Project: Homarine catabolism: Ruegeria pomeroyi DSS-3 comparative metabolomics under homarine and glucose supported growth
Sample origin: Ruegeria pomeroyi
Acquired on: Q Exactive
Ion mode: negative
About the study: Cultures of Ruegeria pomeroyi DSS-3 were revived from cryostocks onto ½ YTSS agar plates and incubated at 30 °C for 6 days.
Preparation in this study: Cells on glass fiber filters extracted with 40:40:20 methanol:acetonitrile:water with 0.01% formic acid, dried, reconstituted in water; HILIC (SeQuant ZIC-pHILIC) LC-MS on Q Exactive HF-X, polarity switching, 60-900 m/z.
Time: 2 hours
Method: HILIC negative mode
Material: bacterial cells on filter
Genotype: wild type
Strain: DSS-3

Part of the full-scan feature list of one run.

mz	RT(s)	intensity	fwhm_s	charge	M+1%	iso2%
283.637	342	5.0e4	113	-	-	-
104.024	342	4.8e4	18	-	-	-
148.062	342	3.8e4	11	-	-	-
139.050	342	3.6e4	9	-	-	-
123.883	343	3.7e4	9	-	-	-
61.115	344	1.4e5	49	-	-	-
214.080	344	1.3e5	98	-	-	-
76.987	344	6.1e4	15	-	-	-
165.077	344	5.4e4	16	-	-	-
110.024	344	4.4e4	14	-	-	-
134.972	345	5.5e4	46	-	-	-
82.960	346	4.4e4	9	-	-	-
61.017	347	2.0e5	12	-	-	-
108.995	348	1.1e5	27	-	-	-
132.019	348	3.6e4	13	-	-	-
311.902	349	3.7e4	8	-	-	-
61.017	350	1.6e5	21	-	-	-
135.055	350	8.6e4	14	-	-	-
146.035	350	5.7e4	20	-	-	-
138.030	350	4.5e4	11	-	-	-
112.014	351	6.0e4	20	-	-	-
174.961	351	5.0e4	13	-	-	-
294.179	351	3.7e4	12	-	-	-
339.200	351	3.6e4	6	-	-	-
286.912	353	4.5e4	11	-	-	-
234.921	353	4.4e4	16	-	-	-
79.956	353	4.0e4	9	-	-	-
140.062	353	3.9e4	18	-	-	-
61.036	353	1.1e5	22	-	-	-
115.039	353	4.5e4	19	-	-	-
205.159	354	2.2e5	392	-	-	-
248.080	354	7.0e4	28	-	-	-
226.885	354	5.2e4	78	-	-	-
61.009	355	4.2e4	10	-	-	-
61.014	356	6.6e4	44	-	-	-
296.100	356	5.8e4	30	-	-	-
94.029	356	5.1e4	41	-	-	-
107.037	356	4.9e4	38	-	-	-
135.067	357	1.7e5	12	-	-	-
120.019	357	4.5e4	34	-	-	-
117.091	357	4.4e4	22	-	-	-
150.030	357	3.9e4	19	-	-	-
161.046	358	7.3e4	10	-	-	-
187.062	358	6.5e4	8	-	-	-
80.916	358	5.3e4	19	-	-	-
151.062	358	4.6e4	27	-	-	-
139.061	358	3.9e4	18	-	-	-
163.062	359	2.8e5	20	-	-	-
175.062	359	1.5e5	13	-	-	-
202.073	359	1.2e5	12	-	-	-
179.057	359	1.1e5	8	-	-	-
160.062	359	1.1e5	8	-	-	-
160.051	359	8.2e4	8	-	-	-
216.089	359	7.7e4	8	-	-	-
119.024	359	7.2e4	37	-	-	-
139.050	359	7.0e4	4	-	-	-
178.061	359	6.5e4	14	-	-	-
152.046	359	6.4e4	30	-	-	-
135.030	359	5.4e4	15	-	-	-
123.019	359	5.4e4	19	-	-	-
192.089	359	4.9e4	7	-	-	-
204.089	359	4.6e4	17	-	-	-
226.881	359	4.5e4	20	-	-	-
183.067	359	4.4e4	8	-	-	-
94.040	359	4.2e4	9	-	-	-
174.067	359	3.7e4	5	-	-	-
66.009	360	1.7e5	11	-	-	-
97.040	360	1.4e5	30	-	-	-
98.035	360	6.6e4	7	-	-	-
127.050	360	6.5e4	27	-	-	-
104.024	360	5.1e4	22	-	-	-
115.050	360	4.1e4	10	-	-	-
84.044	360	4.1e4	11	-	-	-
95.060	360	3.9e4	6	-	-	-
178.073	360	3.5e4	8	-	-	-
76.987	361	5.2e4	17	-	-	-
78.918	361	3.8e4	47	-	-	-
228.089	361	3.7e4	6	-	-	-
89.013	363	5.8e4	22	-	-	-
95.068	364	5.7e4	25	-	-	-
99.055	364	4.7e4	25	-	-	-
84.027	364	4.3e4	17	-	-	-
139.058	365	3.9e5	29	-	-	-
126.030	365	4.8e4	25	-	-	-
171.102	366	3.9e4	7	-	-	-
61.027	367	4.0e4	10	-	-	-
61.016	369	1.5e5	9	-	-	-
123.067	369	9.0e4	9	-	-	-
221.154	369	8.9e4	78	-	-	-
243.062	369	6.3e4	18	-	-	-
109.051	369	5.6e4	8	-	-	-
164.034	369	3.9e4	13	-	-	-
132.019	369	3.8e4	8	-	-	-
174.067	370	3.9e4	8	-	-	-
93.045	370	3.7e4	11	-	-	-
135.067	372	2.0e5	4	-	-	-
111.019	372	1.7e5	35	-	-	-
177.077	372	1.2e5	7	-	-	-
198.078	372	1.0e5	7	-	-	-
225.089	372	1.0e5	9	-	-	-
200.094	372	9.9e4	10	-	-	-
190.073	372	8.0e4	24	-	-	-
185.082	372	6.6e4	8	-	-	-
158.046	372	6.3e4	7	-	-	-
201.077	372	5.1e4	30	-	-	-
210.078	372	5.0e4	17	-	-	-
137.046	372	4.6e4	8	-	-	-
239.105	373	3.7e4	9	-	-	-
121.003	373	3.6e4	10	-	-	-
474.286	376	4.7e4	43	-	-	-
123.835	376	3.6e4	15	-	-	-
165.019	377	9.4e4	60	-	-	-
306.058	377	5.3e4	23	-	-	-
89.013	378	4.9e4	7	-	-	-
157.011	378	4.1e4	23	-	-	-
61.017	380	1.6e5	8	-	-	-
214.081	380	1.4e5	9	-	-	-
117.928	380	4.0e4	34	-	-	-
61.036	380	7.9e4	15	-	-	-
336.899	380	5.1e4	128	-	-	-
87.019	380	4.9e4	19	-	-	-
411.090	380	4.2e4	17	-	-	-
191.057	381	5.3e4	4	-	-	-
115.050	381	4.3e4	13	-	-	-
150.030	381	4.2e4	21	-	-	-
99.055	381	3.9e4	4	-	-	-
68.013	382	4.1e5	6	-	-	-
107.043	382	3.5e5	13	-	-	-
65.997	382	2.5e5	13	-	-	-
159.067	382	2.2e5	13	-	-	-
61.017	382	2.1e5	5	-	-	-
173.083	382	1.6e5	6	-	-	-
99.019	382	1.4e5	13	-	-	-
96.055	382	1.2e5	6	-	-	-
69.008	382	1.0e5	12	-	-	-
93.008	382	9.3e4	7	-	-	-
84.019	382	6.5e4	74	-	-	-
140.046	382	6.2e4	6	-	-	-
136.051	383	3.6e5	6	-	-	-
66.009	383	2.8e5	5	-	-	-
95.024	383	2.0e5	6	-	-	-
108.019	383	1.7e5	5	-	-	-
162.067	383	1.7e5	5	-	-	-
76.987	383	8.7e4	10	-	-	-
135.030	383	8.0e4	9	-	-	-
210.078	383	6.4e4	5	-	-	-
164.082	383	5.3e4	10	-	-	-
156.056	383	5.2e4	15	-	-	-
183.067	383	4.6e4	12	-	-	-
84.044	383	4.1e4	13	-	-	-
148.062	383	4.1e4	9	-	-	-
61.004	383	3.9e4	6	-	-	-
110.024	383	3.6e4	7	-	-	-
61.026	384	5.2e4	26	-	-	-
129.055	384	4.4e4	8	-	-	-
114.935	384	4.1e4	37	-	-	-
159.077	385	1.1e5	43	-	-	-
73.028	386	1.5e5	159	-	-	-
195.905	386	3.6e4	11	-	-	-
234.932	387	5.6e4	11	-	-	-
84.027	387	4.9e4	14	-	-	-
286.912	387	4.2e4	16	-	-	-
117.091	387	3.5e4	16	-	-	-
104.024	388	5.0e4	18	-	-	-
116.034	389	4.2e4	11	-	-	-
89.013	390	6.4e4	20	-	-	-
114.935	390	4.1e4	6	-	-	-
80.916	391	4.3e4	28	-	-	-
88.987	392	3.8e4	6	-	-	-
135.067	395	2.1e5	5	-	-	-
225.089	395	8.0e4	13	-	-	-
85.998	395	6.7e4	7	-	-	-
72.992	395	4.0e4	27	-	-	-
85.040	395	3.9e4	9	-	-	-
215.010	395	3.6e4	11	-	-	-
110.024	395	3.6e4	7	-	-	-
76.011	396	4.2e4	20	-	-	-
214.081	397	1.2e5	64	-	-	-
84.027	398	3.5e4	8	-	-	-
91.029	399	4.2e5	15	-	-	-
150.030	399	3.7e4	6	-	-	-
130.040	400	2.5e5	6	-	-	-
107.037	400	4.8e4	9	-	-	-
201.077	400	4.1e4	11	-	-	-
80.011	401	6.2e4	17	-	-	-
185.082	401	5.2e4	18	-	-	-
191.057	401	4.6e4	13	-	-	-
234.932	401	4.2e4	13	-	-	-
123.901	402	7.2e4	54	-	-	-
183.067	404	4.8e4	12	-	-	-
134.972	405	4.2e4	29	-	-	-
173.957	409	3.8e5	83	-	-	-
310.902	409	3.3e5	55	-	-	-
292.892	409	2.2e5	58	-	-	-
313.931	409	1.3e5	55	-	-	-
226.881	409	9.3e4	7	-	-	-
293.891	409	6.6e4	39	-	-	-
391.908	409	5.0e4	12	-	-	-
123.836	409	3.7e4	11	-	-	-
235.953	410	1.6e5	72	-	-	-
84.008	410	1.2e5	23	-	-	-
160.051	411	4.2e5	5	-	-	-
133.040	411	4.0e5	8	-	-	-
164.046	411	3.8e5	6	-	-	-
125.035	411	3.8e5	5	-	-	-
137.035	411	3.7e5	5	-	-	-
151.062	411	3.7e5	6	-	-	-
174.078	411	3.5e5	8	-	-	-
97.040	411	3.5e5	5	-	-	-
184.062	411	3.5e5	6	-	-	-
111.055	411	3.3e5	4	-	-	-
162.078	411	3.3e5	8	-	-	-
140.046	411	3.3e5	10	-	-	-
90.009	411	3.2e5	6	-	-	-
98.024	411	3.2e5	5	-	-	-
127.050	411	3.2e5	7	-	-	-
230.104	411	3.1e5	6	-	-	-
135.055	411	3.1e5	8	-	-	-
188.093	411	3.1e5	4	-	-	-
187.062	411	3.0e5	6	-	-	-
96.959	411	3.0e5	5	-	-	-
161.082	411	2.9e5	6	-	-	-
164.082	411	2.9e5	6	-	-	-
152.046	411	2.9e5	8	-	-	-
99.019	411	2.8e5	5	-	-	-
146.035	411	2.8e5	8	-	-	-
67.029	411	2.7e5	7	-	-	-
139.050	411	2.3e5	8	-	-	-
96.055	411	2.3e5	5	-	-	-
111.019	411	2.2e5	4	-	-	-
210.078	411	2.1e5	8	-	-	-
138.030	411	2.0e5	9	-	-	-
150.030	411	1.9e5	8	-	-	-
102.055	411	1.7e5	136	-	-	-
173.046	411	1.7e5	6	-	-	-
248.973	411	1.7e5	4	-	-	-
96.008	411	1.4e5	5	-	-	-
123.019	411	1.4e5	6	-	-	-
114.019	411	1.4e5	9	-	-	-
93.008	411	1.3e5	24	-	-	-
116.024	411	1.3e5	12	-	-	-
256.086	411	1.3e5	6	-	-	-
370.869	411	1.3e5	6	-	-	-
87.008	411	1.3e5	5	-	-	-
239.140	411	1.3e5	18	-	-	-
85.039	411	1.2e5	7	-	-	-
69.008	411	1.1e5	13	-	-	-
129.091	411	1.1e5	6	-	-	-
94.004	411	9.7e4	7	-	-	-
100.039	411	9.5e4	8	-	-	-
84.989	411	8.6e4	7	-	-	-
88.987	411	7.6e4	23	-	-	-
117.019	411	7.6e4	9	-	-	-
218.963	411	7.5e4	26	-	-	-
112.014	411	7.4e4	6	-	-	-
117.045	411	7.1e4	8	-	-	-
170.081	411	6.8e4	9	-	-	-
101.023	411	6.4e4	28	-	-	-
116.034	411	6.2e4	16	-	-	-
79.956	411	6.0e4	7	-	-	-
311.902	412	6.4e4	46	-	-	-
128.009	412	5.1e4	61	-	-	-
206.046	412	4.7e4	37	-	-	-
119.034	413	8.6e4	21	-	-	-
312.899	413	4.0e4	20	-	-	-
134.972	416	5.4e4	22	-	-	-
61.017	418	1.4e5	16	-	-	-
72.008	419	5.5e4	109	-	-	-
120.019	419	4.3e4	21	-	-	-
201.077	419	3.9e4	13	-	-	-
100.003	420	4.0e4	13	-	-	-
98.035	421	5.9e4	23	-	-	-
115.014	421	4.1e4	13	-	-	-
85.998	421	3.8e4	12	-	-	-
155.946	422	1.4e5	75	-	-	-
213.088	423	5.7e4	7	-	-	-
137.046	423	5.1e4	12	-	-	-
158.046	423	4.9e4	12	-	-	-
203.093	423	4.7e4	11	-	-	-
112.050	423	4.5e4	9	-	-	-
178.062	423	4.0e4	11	-	-	-
100.945	424	1.5e5	106	-	-	-
332.884	424	5.0e4	43	-	-	-
194.939	425	1.7e5	93	-	-	-
354.866	425	3.7e4	22	-	-	-
150.030	426	5.1e4	20	-	-	-
164.082	427	4.6e4	11	-	-	-
158.072	427	4.5e4	11	-	-	-
135.970	427	3.5e4	10	-	-	-
98.948	428	3.9e5	4	-	-	-
130.086	428	2.2e5	14	-	-	-
66.009	428	1.7e5	14	-	-	-
107.037	428	5.1e4	14	-	-	-
115.039	428	5.0e4	64	-	-	-
78.966	430	7.7e4	6	-	-	-
126.904	430	3.8e4	34	-	-	-
139.975	430	4.0e4	7	-	-	-
437.135	431	1.1e5	12	-	-	-
140.034	431	1.0e5	9	-	-	-
140.985	432	1.7e5	40	-	-	-
302.001	432	1.1e5	8	-	-	-
79.956	432	5.6e4	25	-	-	-
378.941	432	4.6e4	22	-	-	-
84.989	432	4.6e4	7	-	-	-
98.948	434	3.9e5	19	-	-	-
136.039	434	1.7e5	9	-	-	-
124.990	434	1.5e5	14	-	-	-
159.029	434	1.5e5	14	-	-	-
128.993	434	9.9e4	15	-	-	-
155.009	434	6.8e4	16	-	-	-
129.001	434	4.6e4	7	-	-	-
61.017	435	1.8e5	4	-	-	-
95.983	435	1.3e5	11	-	-	-
300.963	435	6.9e4	21	-	-	-
115.014	435	4.5e4	8	-	-	-
157.011	435	3.9e4	5	-	-	-
108.986	435	3.8e4	12	-	-	-
114.935	435	3.7e4	43	-	-	-
63.991	435	3.7e4	16	-	-	-
96.976	436	4.3e5	7	-	-	-
151.062	438	3.2e5	15	-	-	-
141.001	438	8.1e4	8	-	-	-
292.104	438	4.8e4	12	-	-	-
226.879	438	4.3e4	33	-	-	-
137.986	440	4.3e4	11	-	-	-
146.045	441	3.5e4	11	-	-	-
325.028	442	7.5e4	15	-	-	-
293.891	442	3.6e4	11	-	-	-
136.936	442	3.5e4	8	-	-	-
61.010	442	4.2e4	8	-	-	-
61.026	442	4.1e4	18	-	-	-
210.931	442	3.8e4	12	-	-	-
95.975	443	9.8e4	32	-	-	-
164.035	443	6.4e4	61	-	-	-
115.006	443	4.5e4	45	-	-	-
286.912	444	4.9e4	49	-	-	-
102.055	445	1.5e5	68	-	-	-
115.033	445	8.5e4	16	-	-	-
185.082	445	4.3e4	14	-	-	-
294.888	445	4.1e4	12	-	-	-
61.027	445	4.0e4	12	-	-	-
131.083	446	2.2e5	14	-	-	-
156.943	446	9.8e4	15	-	-	-
208.934	446	9.3e4	9	-	-	-
336.899	446	4.2e4	27	-	-	-
195.905	446	3.9e4	17	-	-	-
115.002	446	3.5e4	13	-	-	-
194.905	447	2.4e5	91	-	-	-
238.128	447	5.4e4	7	-	-	-
234.921	448	6.6e4	16	-	-	-
101.023	448	4.5e4	15	-	-	-
170.996	449	9.4e4	23	-	-	-
174.961	449	6.6e4	16	-	-	-
174.954	450	2.4e5	86	-	-	-
312.899	450	4.7e4	12	-	-	-
187.097	450	3.9e4	18	-	-	-
233.924	451	1.1e5	18	-	-	-
334.126	451	4.9e4	12	-	-	-
72.008	451	3.8e4	19	-	-	-
225.089	452	6.2e4	8	-	-	-
311.902	452	5.1e4	17	-	-	-
184.062	452	4.5e4	14	-	-	-
128.009	452	3.5e4	20	-	-	-
61.017	453	1.4e5	5	-	-	-
119.016	453	4.5e4	20	-	-	-
117.018	453	4.0e4	19	-	-	-
134.972	454	5.6e4	21	-	-	-
281.249	454	4.4e4	50	-	-	-
120.019	454	3.9e4	10	-	-	-
178.996	455	4.6e4	13	-	-	-
126.030	455	3.5e4	45	-	-	-
138.019	457	9.4e4	35	-	-	-
408.839	458	9.3e4	8	-	-	-
312.851	458	5.5e4	4	-	-	-
410.837	459	1.4e5	8	-	-	-
334.856	459	6.0e4	14	-	-	-
136.051	460	2.7e5	13	-	-	-
121.051	460	2.6e5	18	-	-	-
118.040	460	2.4e5	17	-	-	-
163.062	460	2.2e5	12	-	-	-
122.035	460	2.2e5	16	-	-	-
146.071	460	1.2e5	19	-	-	-
172.062	460	1.0e5	11	-	-	-
69.008	460	9.2e4	11	-	-	-
165.077	460	5.6e4	21	-	-	-
110.043	460	4.3e4	6	-	-	-
105.045	461	3.6e5	10	-	-	-
120.056	461	3.4e5	12	-	-	-
131.035	461	3.1e5	9	-	-	-
130.040	461	2.6e5	5	-	-	-
133.051	461	2.5e5	17	-	-	-
157.051	461	2.3e5	6	-	-	-
171.067	461	2.2e5	18	-	-	-
90.009	461	1.9e5	7	-	-	-
186.078	461	1.5e5	18	-	-	-
175.062	461	1.4e5	6	-	-	-
173.082	461	1.4e5	6	-	-	-
119.060	461	1.0e5	4	-	-	-
187.062	461	8.5e4	16	-	-	-
161.082	461	8.2e4	20	-	-	-
